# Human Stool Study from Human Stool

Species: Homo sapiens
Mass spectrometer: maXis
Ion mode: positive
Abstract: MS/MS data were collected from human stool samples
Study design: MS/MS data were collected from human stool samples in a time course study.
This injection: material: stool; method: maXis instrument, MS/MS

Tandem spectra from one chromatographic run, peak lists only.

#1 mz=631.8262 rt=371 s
102.0608  44 | 111.0653  4 | 113.0520  3 | 115.0670  4 | 117.0826  6 | 124.0716  42 | 131.0599  4 | 133.0765  100 | 134.0803  5 | 144.0657  10 | 146.0827  28 | 155.0869  22 | 159.0895  4 | 166.0775  8 | 168.0941  6 | 175.0815  7 | 177.0989  57 | 178.1018  4 | 188.0878  4 | 199.1094  4 | 210.0985  4 | 221.1207  10

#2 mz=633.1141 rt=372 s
102.0657  48 | 111.0715  5 | 113.0574  4 | 117.0878  6 | 124.0776  45 | 131.0670  8 | 133.0826  100 | 134.0858  7 | 144.0724  9 | 146.0894  26 | 155.0946  18 | 159.0971  5 | 166.0849  4 | 168.1010  8 | 175.0897  6 | 177.1069  53 | 178.1103  5 | 188.0984  3 | 190.1155  3 | 199.1178  5 | 221.1308  10

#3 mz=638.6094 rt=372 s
102.0655  37 | 124.0776  33 | 131.0651  9 | 133.0825  100 | 134.0856  5 | 144.0725  30 | 146.0895  30 | 155.0940  21 | 159.0957  7 | 166.0845  19 | 168.1021  14 | 175.0883  5 | 177.1066  67 | 188.0981  9 | 210.1097  7 | 221.1308  21 | 349.1726  8 | 393.1976  6 | 437.2218  8 | 481.2478  7 | 525.2713  7 | 613.3192  5

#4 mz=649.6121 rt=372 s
102.0653  38 | 124.0772  34 | 131.0632  5 | 133.0824  100 | 134.0864  8 | 144.0729  28 | 146.0891  27 | 155.0941  15 | 166.0847  21 | 168.1011  10 | 177.1072  60 | 178.1103  7 | 188.0974  13 | 190.1138  6 | 199.1176  7 | 221.1317  20 | 349.1704  7 | 393.1971  6 | 437.2240  8 | 481.2453  8 | 525.2704  5 | 613.3205  6

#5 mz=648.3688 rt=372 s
102.0657  40 | 117.0879  6 | 124.0774  41 | 131.0655  7 | 133.0827  100 | 134.0858  7 | 144.0729  28 | 146.0896  31 | 155.0943  17 | 166.0848  20 | 168.1024  14 | 175.0896  9 | 177.1068  68 | 178.1101  6 | 188.0973  15 | 199.1168  6 | 221.1314  17 | 232.1209  7 | 437.2215  8 | 481.2450  6 | 525.2690  6 | 569.2972  6

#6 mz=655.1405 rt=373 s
102.0677  43 | 111.0733  4 | 113.0596  4 | 115.0753  3 | 117.0913  5 | 124.0805  35 | 131.0687  5 | 133.0856  100 | 134.0885  6 | 144.0759  8 | 146.0928  25 | 155.0979  17 | 166.0884  7 | 168.1057  9 | 175.0948  5 | 177.1108  55 | 178.1142  3 | 188.1008  4 | 199.1230  4 | 221.1367  10

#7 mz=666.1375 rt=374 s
102.0679  46 | 111.0728  5 | 113.0593  4 | 117.0906  6 | 124.0804  39 | 131.0689  8 | 133.0856  100 | 134.0879  7 | 144.0763  16 | 146.0927  28 | 155.0979  20 | 166.0886  13 | 168.1050  9 | 175.0938  8 | 177.1108  60 | 178.1144  6 | 188.1021  9 | 190.1183  4 | 199.1236  6 | 210.1136  3 | 221.1362  14 | 437.2298  3

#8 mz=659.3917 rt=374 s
102.0680  41 | 117.0903  6 | 124.0802  44 | 131.0697  7 | 133.0856  100 | 134.0892  6 | 144.0765  25 | 146.0929  28 | 155.0981  15 | 166.0886  17 | 168.1052  11 | 175.0934  9 | 177.1105  55 | 178.1135  6 | 188.1009  11 | 190.1189  6 | 221.1365  16 | 265.1605  8 | 349.1800  5 | 437.2308  7 | 481.2563  6 | 525.2818  5

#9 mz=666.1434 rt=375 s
102.0670  47 | 111.0721  3 | 115.0730  3 | 117.0895  6 | 124.0792  39 | 131.0692  5 | 133.0846  100 | 134.0882  6 | 144.0747  6 | 146.0916  27 | 155.0967  19 | 159.0998  3 | 166.0872  4 | 168.1041  5 | 175.0936  6 | 177.1094  47 | 178.1119  3 | 199.1231  5 | 221.1341  9

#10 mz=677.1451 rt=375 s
102.0674  46 | 111.0718  4 | 113.0585  4 | 117.0902  5 | 124.0795  40 | 131.0679  6 | 133.0847  100 | 134.0873  5 | 144.0747  11 | 146.0918  27 | 155.0967  20 | 159.0979  3 | 166.0880  6 | 168.1044  9 | 175.0932  5 | 177.1097  50 | 178.1130  5 | 188.0989  4 | 190.1163  4 | 199.1225  7 | 210.1136  3 | 221.1343  12

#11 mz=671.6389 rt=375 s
102.0670  40 | 117.0901  6 | 124.0794  41 | 131.0682  6 | 133.0844  100 | 144.0747  28 | 146.0917  30 | 155.0965  15 | 166.0870  20 | 168.1041  11 | 175.0939  11 | 177.1097  67 | 178.1124  7 | 188.0987  12 | 190.1167  7 | 199.1225  5 | 221.1343  19 | 393.2012  7 | 437.2266  6 | 525.2823  5 | 569.3035  6 | 657.3542  5

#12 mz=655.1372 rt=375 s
102.0666  41 | 111.0726  4 | 113.0574  3 | 115.0752  4 | 117.0899  5 | 124.0789  28 | 131.0691  5 | 133.0843  100 | 134.0887  4 | 144.0747  5 | 146.0918  34 | 155.0957  12 | 166.0882  5 | 168.1055  10 | 175.0934  7 | 177.1094  40 | 178.1147  7 | 190.1175  3 | 199.1181  5 | 221.1341  7

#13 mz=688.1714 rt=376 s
102.0696  42 | 111.0746  4 | 113.0612  4 | 117.0928  7 | 124.0826  42 | 131.0714  5 | 133.0879  100 | 134.0910  6 | 144.0780  7 | 146.0952  26 | 155.1006  19 | 159.1025  3 | 166.0914  5 | 168.1088  8 | 175.0973  6 | 177.1141  61 | 178.1175  5 | 188.1048  3 | 199.1267  6 | 221.1406  11

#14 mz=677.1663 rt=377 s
102.0697  56 | 111.0742  4 | 113.0613  4 | 117.0926  6 | 124.0823  42 | 131.0712  6 | 133.0879  100 | 134.0903  7 | 144.0771  6 | 146.0953  26 | 155.1006  21 | 159.1025  4 | 166.0912  4 | 168.1084  7 | 175.0969  5 | 177.1138  52 | 178.1172  4 | 190.1202  3 | 199.1263  6 | 210.1142  4 | 221.1390  9

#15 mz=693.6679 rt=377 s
102.0697  35 | 113.0614  5 | 117.0927  6 | 124.0824  39 | 131.0707  6 | 133.0879  100 | 134.0912  5 | 144.0778  27 | 146.0950  29 | 155.1007  16 | 166.0913  16 | 168.1081  11 | 175.0961  7 | 177.1140  63 | 178.1175  5 | 188.1052  8 | 190.1209  7 | 210.1183  5 | 221.1402  18 | 265.1662  5 | 437.2378  5 | 481.2658  5

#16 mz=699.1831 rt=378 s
102.0701  45 | 111.0745  5 | 113.0615  4 | 117.0934  6 | 124.0830  42 | 131.0720  5 | 133.0886  100 | 134.0911  6 | 144.0790  3 | 146.0959  25 | 155.1012  20 | 159.1039  4 | 166.0922  3 | 168.1091  8 | 175.0989  6 | 177.1149  48 | 178.1180  3 | 199.1285  4 | 221.1418  8 | 265.1672  3

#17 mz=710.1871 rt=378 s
102.0700  42 | 111.0754  5 | 113.0616  4 | 117.0935  5 | 124.0829  39 | 131.0712  6 | 133.0886  100 | 134.0915  6 | 144.0787  8 | 146.0960  28 | 155.1011  22 | 159.1033  3 | 166.0921  6 | 168.1090  9 | 175.0980  6 | 177.1150  59 | 178.1175  5 | 188.1055  4 | 190.1224  4 | 199.1279  6 | 221.1417  12 | 265.1675  3

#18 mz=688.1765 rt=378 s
102.0698  50 | 111.0745  8 | 113.0631  4 | 115.0781  5 | 117.0932  6 | 124.0835  38 | 131.0726  6 | 133.0881  100 | 134.0913  6 | 144.0786  6 | 146.0958  25 | 155.1008  19 | 159.1022  4 | 166.0925  3 | 168.1091  7 | 175.0987  6 | 177.1143  52 | 178.1193  4 | 188.1060  3 | 190.1225  6 | 199.1261  6 | 221.1421  10

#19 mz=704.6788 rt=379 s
102.0700  37 | 117.0933  8 | 124.0829  51 | 131.0718  6 | 133.0885  100 | 134.0910  9 | 144.0791  33 | 146.0964  36 | 155.1016  15 | 159.1042  6 | 166.0919  22 | 168.1086  12 | 175.0976  9 | 177.1148  82 | 178.1180  8 | 188.1054  16 | 190.1221  7 | 199.1266  8 | 221.1414  19 | 349.1859  5 | 437.2417  5 | 481.2661  6

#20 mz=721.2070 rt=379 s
102.0717  39 | 111.0765  3 | 117.0949  7 | 124.0850  41 | 131.0736  6 | 133.0906  100 | 134.0935  5 | 144.0815  3 | 146.0983  28 | 155.1036  22 | 168.1117  9 | 175.1009  6 | 177.1175  50 | 178.1208  5 | 199.1316  5 | 221.1438  9

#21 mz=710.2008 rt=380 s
102.0714  61 | 111.0771  5 | 113.0640  5 | 115.0794  4 | 117.0947  9 | 124.0848  40 | 131.0745  6 | 133.0902  100 | 134.0928  6 | 144.0818  3 | 146.0982  38 | 155.1038  22 | 168.1125  8 | 175.1010  8 | 177.1175  48 | 178.1210  5 | 199.1301  7 | 219.1282  3 | 221.1440  12 | 265.1718  3

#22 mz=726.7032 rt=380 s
102.0711  42 | 113.0638  6 | 117.0959  7 | 124.0850  42 | 131.0738  7 | 133.0904  100 | 134.0928  8 | 144.0813  30 | 146.0981  30 | 155.1031  21 | 166.0951  22 | 168.1115  15 | 175.1007  11 | 177.1178  71 | 178.1203  9 | 188.1081  11 | 190.1246  9 | 199.1299  6 | 221.1447  16 | 265.1727  6 | 481.2725  6 | 569.3323  5

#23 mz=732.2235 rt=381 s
102.0727  47 | 111.0783  4 | 113.0655  5 | 117.0971  7 | 124.0865  43 | 131.0754  6 | 133.0921  100 | 134.0949  7 | 146.1001  28 | 155.1055  20 | 159.1076  4 | 168.1138  8 | 175.1029  7 | 177.1194  57 | 178.1228  4 | 199.1335  6 | 221.1470  9

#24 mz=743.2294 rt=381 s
102.0730  47 | 111.0783  4 | 113.0651  4 | 117.0963  7 | 124.0867  45 | 131.0755  6 | 133.0921  100 | 134.0952  6 | 146.0999  33 | 155.1056  21 | 159.1080  4 | 168.1137  10 | 175.1034  8 | 177.1196  58 | 178.1229  5 | 190.1285  4 | 199.1326  6 | 221.1467  11

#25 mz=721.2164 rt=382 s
102.0725  49 | 111.0779  4 | 113.0640  4 | 117.0954  8 | 124.0861  47 | 131.0753  6 | 133.0916  100 | 134.0954  7 | 144.0835  3 | 146.1003  27 | 155.1059  19 | 159.1075  5 | 166.0948  3 | 168.1141  10 | 175.1031  6 | 177.1188  43 | 199.1328  6 | 219.1305  3 | 221.1464  11 | 265.1757  3

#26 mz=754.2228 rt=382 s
102.0708  44 | 111.0760  4 | 113.0629  5 | 115.0781  3 | 117.0942  6 | 124.0841  44 | 131.0732  5 | 133.0896  100 | 134.0928  5 | 146.0972  27 | 155.1023  23 | 159.1051  4 | 168.1104  9 | 175.0999  7 | 177.1161  58 | 178.1198  4 | 199.1294  5 | 221.1429  11

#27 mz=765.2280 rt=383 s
102.0709  37 | 111.0758  3 | 113.0627  5 | 117.0941  6 | 124.0841  39 | 131.0728  7 | 133.0896  100 | 134.0923  6 | 144.0802  4 | 146.0973  32 | 155.1027  22 | 159.1050  4 | 168.1104  11 | 175.0997  7 | 177.1163  57 | 178.1192  4 | 190.1239  4 | 199.1291  7 | 221.1430  11 | 265.1690  3

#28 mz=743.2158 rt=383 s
102.0707  46 | 111.0763  5 | 113.0624  3 | 115.0787  4 | 117.0946  6 | 124.0838  41 | 131.0735  6 | 133.0893  100 | 134.0927  7 | 146.0972  27 | 155.1022  19 | 159.1040  4 | 168.1101  8 | 175.1000  5 | 177.1159  53 | 178.1190  4 | 199.1286  7 | 221.1424  11

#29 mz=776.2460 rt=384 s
102.0721  42 | 111.0777  3 | 113.0644  5 | 117.0957  6 | 124.0857  39 | 131.0750  7 | 133.0912  100 | 134.0941  6 | 146.0991  31 | 155.1043  21 | 159.1063  4 | 168.1125  10 | 175.1025  7 | 177.1185  52 | 178.1215  4 | 199.1311  7 | 221.1449  11

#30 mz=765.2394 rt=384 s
102.0722  56 | 111.0778  5 | 115.0790  4 | 117.0957  6 | 124.0856  50 | 131.0753  7 | 133.0911  100 | 134.0943  6 | 146.0990  36 | 155.1045  23 | 159.1066  5 | 168.1121  13 | 175.1019  7 | 177.1181  53 | 178.1224  4 | 190.1255  4 | 199.1313  9 | 221.1456  13

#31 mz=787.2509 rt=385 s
102.0721  47 | 111.0775  3 | 113.0644  4 | 117.0957  7 | 124.0855  40 | 131.0748  6 | 133.0912  100 | 134.0946  6 | 146.0990  29 | 155.1043  20 | 159.1069  4 | 168.1122  8 | 175.1017  8 | 177.1184  58 | 178.1221  5 | 190.1262  3 | 199.1314  6 | 221.1452  12 | 265.1726  5

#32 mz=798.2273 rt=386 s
102.0679  43 | 111.0728  4 | 113.0594  4 | 115.0745  3 | 117.0909  7 | 124.0807  42 | 131.0694  7 | 133.0861  100 | 134.0888  7 | 146.0932  29 | 155.0985  22 | 159.1002  3 | 168.1055  11 | 175.0954  8 | 177.1114  56 | 178.1144  4 | 190.1174  4 | 199.1239  7 | 221.1366  13 | 265.1627  3

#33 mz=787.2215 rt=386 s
102.0680  43 | 111.0723  4 | 113.0600  4 | 115.0752  4 | 117.0909  7 | 124.0806  38 | 131.0696  7 | 133.0856  100 | 134.0885  7 | 146.0930  31 | 155.0986  26 | 159.1008  5 | 168.1056  10 | 175.0950  9 | 177.1113  46 | 178.1140  5 | 190.1179  4 | 199.1246  7 | 219.1223  3 | 221.1358  12 | 265.1625  4

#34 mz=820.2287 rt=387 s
102.0668  42 | 111.0711  3 | 113.0581  5 | 117.0896  7 | 124.0790  38 | 131.0681  9 | 133.0841  100 | 134.0872  6 | 146.0911  33 | 155.0961  21 | 159.0980  5 | 168.1037  13 | 175.0925  7 | 177.1089  59 | 178.1115  5 | 190.1159  4 | 199.1212  8 | 219.1176  3 | 221.1331  14 | 265.1587  4

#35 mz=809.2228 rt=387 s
102.0663  42 | 111.0711  4 | 113.0580  5 | 115.0744  3 | 117.0889  7 | 124.0788  42 | 131.0676  7 | 133.0838  100 | 134.0872  6 | 146.0910  30 | 155.0961  23 | 168.1031  10 | 175.0927  7 | 177.1087  55 | 178.1113  4 | 190.1153  5 | 199.1210  7 | 221.1336  11 | 265.1576  4

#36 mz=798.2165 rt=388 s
102.0664  52 | 111.0711  6 | 113.0575  4 | 115.0733  4 | 117.0891  8 | 124.0784  44 | 131.0679  8 | 133.0834  100 | 134.0871  9 | 146.0908  35 | 155.0952  22 | 159.0972  4 | 161.1136  4 | 166.0843  4 | 168.1024  13 | 175.0932  9 | 177.1089  52 | 178.1121  4 | 190.1165  5 | 199.1208  8 | 219.1168  4 | 221.1333  13

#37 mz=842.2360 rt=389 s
102.0662  42 | 113.0575  5 | 117.0885  7 | 124.0780  40 | 131.0666  7 | 133.0832  100 | 134.0861  6 | 146.0903  31 | 155.0949  22 | 159.0966  5 | 168.1022  12 | 175.0911  9 | 177.1077  60 | 178.1111  5 | 190.1149  5 | 199.1189  8 | 219.1166  4 | 221.1322  15 | 265.1568  4

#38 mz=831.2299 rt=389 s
102.0659  44 | 111.0704  3 | 113.0574  5 | 115.0728  3 | 117.0886  6 | 124.0780  42 | 131.0672  6 | 133.0830  100 | 134.0863  6 | 146.0900  27 | 155.0945  23 | 159.0977  4 | 168.1021  11 | 175.0915  8 | 177.1075  61 | 178.1112  5 | 190.1143  4 | 199.1194  8 | 221.1320  14 | 265.1563  3

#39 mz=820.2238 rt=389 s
102.0656  39 | 111.0705  4 | 113.0573  5 | 117.0886  8 | 124.0778  35 | 131.0671  8 | 133.0829  100 | 134.0865  6 | 146.0900  30 | 155.0947  22 | 159.0964  5 | 168.1019  12 | 175.0912  6 | 177.1072  49 | 178.1110  4 | 190.1160  5 | 199.1190  6 | 219.1158  4 | 221.1316  11 | 265.1557  3

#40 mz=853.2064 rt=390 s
102.0615  41 | 111.0663  3 | 113.0527  5 | 117.0831  8 | 124.0725  39 | 131.0617  6 | 133.0773  100 | 134.0799  5 | 146.0839  30 | 155.0886  20 | 159.0901  4 | 168.0952  12 | 175.0838  9 | 177.1002  60 | 178.1031  5 | 190.1062  6 | 199.1118  10 | 219.1064  4 | 221.1227  13 | 265.1441  4

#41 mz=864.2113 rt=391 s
102.0617  43 | 111.0663  3 | 113.0530  6 | 115.0678  3 | 117.0837  7 | 124.0727  43 | 131.0610  8 | 133.0775  100 | 134.0802  7 | 146.0839  33 | 155.0882  23 | 159.0901  6 | 161.1055  3 | 168.0950  13 | 175.0836  10 | 177.1002  67 | 178.1024  4 | 190.1063  6 | 199.1107  10 | 219.1076  4 | 221.1227  15 | 265.1462  5

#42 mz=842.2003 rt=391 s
102.0615  37 | 111.0668  3 | 113.0522  5 | 117.0836  9 | 124.0728  41 | 131.0609  9 | 133.0771  100 | 134.0798  9 | 146.0835  31 | 155.0882  22 | 159.0905  4 | 168.0956  10 | 175.0849  10 | 177.0997  58 | 178.1027  5 | 190.1066  5 | 199.1116  7 | 219.1058  4 | 221.1218  12 | 243.1364  3 | 265.1468  5 | 309.1694  4

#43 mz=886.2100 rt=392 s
102.0600  33 | 111.0638  3 | 113.0513  5 | 117.0823  9 | 124.0707  38 | 131.0596  7 | 133.0755  100 | 134.0787  6 | 146.0818  33 | 155.0861  22 | 157.0727  4 | 159.0884  4 | 168.0926  13 | 175.0811  10 | 177.0977  64 | 178.0996  5 | 190.1034  6 | 199.1082  10 | 219.1034  5 | 221.1191  16 | 265.1418  5

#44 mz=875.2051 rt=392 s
102.0601  34 | 111.0638  3 | 113.0507  7 | 117.0815  8 | 124.0709  43 | 131.0597  8 | 133.0754  100 | 134.0782  7 | 146.0814  33 | 155.0860  24 | 159.0881  5 | 161.1037  3 | 168.0930  11 | 175.0816  11 | 177.0978  63 | 178.1005  4 | 190.1032  5 | 199.1084  9 | 219.1031  4 | 221.1196  12 | 265.1423  4 | 309.1653  3

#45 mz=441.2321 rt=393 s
102.0609  60 | 103.0589  11 | 115.0621  11 | 117.0809  10 | 124.0681  11 | 133.0770  100 | 134.0772  12 | 138.0242  15 | 138.1129  10 | 139.0393  12 | 146.0813  26 | 149.0525  13 | 151.0930  12 | 155.0877  19 | 159.0887  13 | 160.0593  10 | 177.0990  31 | 199.0809  10 | 199.1033  12 | 208.0424  21 | 331.1323  11 | 415.2229  11

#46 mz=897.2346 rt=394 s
102.0619  41 | 111.0662  4 | 113.0533  6 | 117.0845  8 | 124.0733  44 | 131.0617  8 | 133.0783  100 | 134.0811  7 | 146.0848  32 | 155.0895  22 | 159.0912  4 | 161.1064  4 | 168.0961  13 | 175.0849  9 | 177.1011  60 | 178.1043  6 | 190.1082  6 | 199.1123  9 | 219.1079  4 | 221.1245  16 | 243.1370  4 | 265.1473  5

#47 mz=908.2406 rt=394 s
102.0622  34 | 113.0538  6 | 117.0840  8 | 124.0733  39 | 131.0621  8 | 133.0783  100 | 134.0815  6 | 146.0849  30 | 155.0888  23 | 159.0910  4 | 161.1074  3 | 168.0963  13 | 175.0853  9 | 177.1013  64 | 178.1039  5 | 190.1072  6 | 199.1124  9 | 219.1072  5 | 221.1238  16 | 265.1460  5

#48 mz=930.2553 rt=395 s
102.0624  33 | 113.0536  5 | 117.0846  10 | 124.0736  40 | 131.0631  9 | 133.0786  100 | 134.0814  7 | 146.0850  32 | 155.0900  22 | 157.0761  4 | 159.0915  4 | 166.0794  3 | 168.0959  15 | 175.0855  10 | 177.1015  64 | 178.1047  4 | 190.1079  7 | 199.1128  10 | 219.1094  4 | 221.1247  16 | 243.1371  4 | 265.1488  5

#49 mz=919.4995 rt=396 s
102.0621  33 | 113.0535  6 | 117.0847  10 | 124.0736  36 | 131.0627  9 | 133.0785  100 | 134.0807  8 | 144.0672  6 | 146.0847  35 | 155.0895  24 | 159.0919  6 | 166.0795  5 | 168.0968  15 | 175.0843  10 | 177.1017  67 | 178.1042  7 | 190.1081  7 | 199.1114  11 | 212.1191  4 | 219.1082  7 | 221.1242  16 | 265.1477  6

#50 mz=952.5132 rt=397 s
102.0620  37 | 111.0661  5 | 113.0532  7 | 117.0842  10 | 124.0733  38 | 131.0622  9 | 133.0780  100 | 134.0807  7 | 144.0677  5 | 146.0847  30 | 155.0898  21 | 159.0912  6 | 166.0787  5 | 168.0961  15 | 175.0849  12 | 177.1008  60 | 178.1046  6 | 190.1074  7 | 199.1118  10 | 219.1085  6 | 221.1236  19 | 265.1468  7

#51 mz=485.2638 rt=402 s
102.0604  61 | 117.0304  12 | 124.0713  40 | 131.0661  14 | 133.0775  100 | 134.0813  13 | 138.0596  11 | 139.0474  11 | 140.0589  12 | 143.0576  11 | 144.0698  17 | 146.0841  37 | 152.0507  11 | 155.0880  19 | 156.1239  11 | 174.0599  32 | 175.0835  25 | 177.0991  45 | 183.0592  12 | 196.0713  15 | 271.1284  15 | 359.1415  14

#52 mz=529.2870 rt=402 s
102.0619  60 | 111.0660  10 | 115.0683  5 | 117.0841  6 | 124.0726  34 | 131.0598  5 | 133.0781  100 | 134.0802  7 | 139.0449  5 | 144.0668  7 | 146.0849  25 | 152.0496  8 | 155.0895  14 | 159.0903  7 | 168.0952  7 | 174.0607  7 | 175.0825  5 | 177.1006  53 | 178.1037  6 | 188.0884  5 | 221.1228  11 | 265.1472  5

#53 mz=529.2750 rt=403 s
102.0598  61 | 113.0523  5 | 115.0687  5 | 117.0823  7 | 124.0697  36 | 133.0742  100 | 134.0782  8 | 138.0211  5 | 139.0373  5 | 144.0632  6 | 146.0809  22 | 152.0449  5 | 155.0858  13 | 168.0916  10 | 174.0588  6 | 175.0804  6 | 177.0969  47 | 178.0991  6 | 196.0688  6 | 221.1176  10 | 393.1740  5 | 525.2384  5

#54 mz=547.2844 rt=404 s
102.0598  80 | 111.0636  7 | 115.0661  6 | 124.0707  52 | 131.0557  6 | 133.0747  100 | 139.0396  6 | 144.0650  8 | 146.0811  35 | 152.0458  7 | 155.0863  15 | 160.0298  6 | 166.0757  8 | 168.0912  6 | 174.0571  6 | 175.0783  6 | 177.0966  54 | 178.1002  8 | 221.1203  11 | 437.1963  6 | 481.2185  6 | 525.2432  7

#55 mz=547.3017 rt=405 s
102.0629  54 | 111.0681  6 | 117.0842  5 | 124.0741  45 | 133.0791  100 | 134.0819  8 | 139.0437  7 | 144.0692  9 | 146.0859  27 | 147.0307  5 | 152.0513  5 | 155.0909  14 | 159.0927  5 | 166.0800  7 | 168.0978  8 | 174.0631  11 | 177.1021  47 | 178.1057  6 | 188.0954  5 | 221.1270  7 | 233.0562  7 | 393.1908  5

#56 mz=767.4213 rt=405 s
102.0629  35 | 113.0553  8 | 117.0861  14 | 124.0742  35 | 133.0788  100 | 144.0689  35 | 146.0856  37 | 155.0898  19 | 166.0812  29 | 168.0964  12 | 175.0813  12 | 177.1030  63 | 178.1049  10 | 188.0923  17 | 199.0828  10 | 199.1173  8 | 210.1042  20 | 221.1241  15 | 232.1172  10 | 265.1484  9 | 331.1557  8 | 525.2579  9

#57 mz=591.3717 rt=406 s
102.0708  70 | 113.0629  7 | 115.0789  6 | 117.0953  6 | 124.0841  53 | 131.0730  8 | 133.0894  100 | 134.0932  8 | 144.0801  10 | 146.0970  30 | 155.1023  21 | 166.0934  11 | 168.1114  11 | 175.1002  8 | 177.1161  57 | 178.1193  5 | 190.1255  6 | 221.1423  15 | 331.1783  5 | 393.2164  5 | 437.2451  6 | 481.2713  5

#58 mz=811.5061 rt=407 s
102.0717  39 | 113.0633  12 | 117.0930  11 | 124.0837  46 | 131.0748  13 | 133.0894  100 | 144.0798  62 | 146.0966  43 | 151.0636  9 | 155.1030  20 | 166.0943  38 | 168.1112  12 | 175.0973  11 | 177.1164  49 | 188.1077  19 | 190.1222  14 | 199.1287  12 | 221.1421  17 | 249.1264  9 | 254.1496  10 | 368.1993  11 | 789.4619  12

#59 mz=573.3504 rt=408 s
102.0694  50 | 111.0746  9 | 117.0914  7 | 124.0820  40 | 131.0691  7 | 133.0871  100 | 137.0634  8 | 144.0777  16 | 146.0945  23 | 155.0998  12 | 166.0904  12 | 168.1091  6 | 174.0738  8 | 175.0957  7 | 177.1137  54 | 188.1049  8 | 196.0869  7 | 221.1373  8 | 232.1264  6 | 393.2128  5 | 481.2668  6 | 525.2894  6

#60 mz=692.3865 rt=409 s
102.0643  53 | 117.0864  10 | 124.0760  38 | 133.0813  100 | 144.0707  38 | 146.0879  28 | 155.0915  17 | 157.0788  7 | 166.0826  34 | 168.0986  17 | 175.0861  9 | 177.1050  81 | 178.1090  8 | 188.0944  19 | 190.1124  18 | 210.1072  11 | 221.1289  19 | 232.1199  14 | 254.1303  7 | 375.1838  7 | 613.3167  9 | 657.3462  7
